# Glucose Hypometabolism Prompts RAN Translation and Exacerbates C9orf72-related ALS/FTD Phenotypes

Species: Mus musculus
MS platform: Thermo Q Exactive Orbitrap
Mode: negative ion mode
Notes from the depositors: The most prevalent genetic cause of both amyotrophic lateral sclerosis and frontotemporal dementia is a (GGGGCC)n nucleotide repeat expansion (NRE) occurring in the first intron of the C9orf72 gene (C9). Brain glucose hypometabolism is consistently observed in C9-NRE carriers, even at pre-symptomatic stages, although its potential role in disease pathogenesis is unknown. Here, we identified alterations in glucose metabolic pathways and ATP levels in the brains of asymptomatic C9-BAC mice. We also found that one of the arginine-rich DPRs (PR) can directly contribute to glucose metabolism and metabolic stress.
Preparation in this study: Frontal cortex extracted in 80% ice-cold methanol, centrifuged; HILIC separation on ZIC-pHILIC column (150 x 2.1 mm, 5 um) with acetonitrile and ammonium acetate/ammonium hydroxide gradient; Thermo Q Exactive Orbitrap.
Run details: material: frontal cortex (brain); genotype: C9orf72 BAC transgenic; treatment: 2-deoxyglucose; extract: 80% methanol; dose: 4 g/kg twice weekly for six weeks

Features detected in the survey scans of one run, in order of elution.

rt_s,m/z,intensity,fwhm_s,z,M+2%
589,361.007,1.1e5,12,-,-
589,359.150,7.8e4,12,-,-
589,250.072,5.5e4,13,-,-
589,113.049,5.4e4,25,-,-
589,215.115,5.3e4,13,-,-
589,138.056,3.5e4,30,-,-
589,176.056,3.4e4,12,-,-
589,360.011,3.0e4,8,-,-
589,238.108,2.9e4,24,-,-
589,112.922,2.9e4,13,-,-
591,110.036,1.7e5,30,-,-
591,276.018,9.9e4,31,-,-
591,88.044,9.5e4,16,-,-
591,676.322,6.4e4,17,-,-
591,169.008,6.3e4,14,-,-
591,335.073,5.5e4,7,-,-
591,98.007,4.2e4,13,-,-
591,807.391,3.9e4,8,-,-
591,166.062,3.3e4,8,-,-
592,126.031,3.3e5,46,-,-
592,214.039,1.1e5,10,-,-
592,232.094,9.3e4,13,-,-
592,436.165,9.0e4,11,-,-
592,378.104,8.2e4,11,-,-
592,83.014,7.8e4,31,-,-
592,353.084,5.7e4,8,-,-
592,141.980,5.5e4,13,-,-
592,302.054,5.2e4,13,-,-
592,358.136,4.9e4,11,-,-
592,227.023,4.6e4,19,-,-
592,134.025,3.9e4,118,-,-
592,274.130,3.3e4,6,-,-
592,287.125,3.2e4,10,-,-
593,206.030,3.4e5,41,-,-
593,74.025,3.1e5,11,-,-
593,189.040,2.4e5,11,-,-
593,72.009,1.6e5,11,-,-
593,174.012,1.5e5,18,-,-
593,130.015,1.1e5,64,-,-
593,212.023,1.0e5,10,-,-
593,217.030,7.8e4,12,-,-
593,119.048,6.4e4,12,-,-
593,225.098,5.1e4,10,-,-
593,300.002,5.1e4,8,-,-
593,318.012,4.1e4,10,-,-
593,344.156,3.9e4,6,-,-
593,249.120,3.8e4,10,-,-
593,208.040,3.5e4,8,-,-
593,219.062,3.2e4,7,-,-
593,227.092,3.1e4,25,-,-
594,242.052,1.1e5,12,-,-
594,245.114,8.0e4,10,-,-
594,125.047,7.4e4,29,-,-
594,327.104,4.8e4,8,-,-
594,130.957,3.3e4,30,-,-
594,245.103,3.1e4,15,-,-
594,184.028,2.9e4,6,-,-
594,142.014,2.8e4,119,-,-
594,143.021,2.8e4,22,-,-
594,152.072,2.6e4,18,-,-
594,131.023,2.5e4,29,-,-
594,229.000,2.5e4,6,-,-
595,290.088,2.1e5,12,-,-
595,156.001,2.0e5,150,-,-
595,293.016,1.4e5,10,-,-
595,193.024,7.2e4,56,-,-
595,135.050,3.4e4,19,-,-
595,169.062,3.3e4,107,-,-
595,138.031,3.0e4,29,-,-
595,178.051,2.6e4,28,-,-
597,215.033,2.2e5,12,-,-
597,271.102,2.1e5,11,-,-
597,136.991,1.3e5,144,-,-
597,122.976,1.2e5,25,-,-
597,182.013,9.8e4,10,-,-
597,294.013,8.5e4,11,-,-
597,72.993,7.4e4,97,-,-
597,259.091,6.8e4,8,-,-
597,334.126,6.4e4,12,-,-
597,346.089,6.4e4,16,-,-
597,328.078,6.4e4,21,-,-
597,159.041,5.5e4,15,-,-
597,135.023,4.9e4,11,-,-
597,301.104,4.5e4,11,-,-
597,230.067,4.1e4,10,-,-
597,305.063,4.0e4,11,-,-
597,262.057,3.6e4,10,-,-
597,127.999,3.0e4,33,-,-
597,424.154,3.0e4,6,-,-
597,311.110,2.8e4,5,-,-
597,280.067,2.6e4,6,-,-
598,235.953,3.0e5,18,-,-
598,239.060,2.7e5,11,-,-
598,200.054,6.6e4,15,-,-
598,283.068,5.5e4,11,-,-
598,133.050,5.0e4,10,-,-
598,166.018,4.9e4,25,-,-
598,89.002,4.9e4,17,-,-
598,323.072,4.7e4,8,-,-
598,119.030,4.1e4,78,-,-
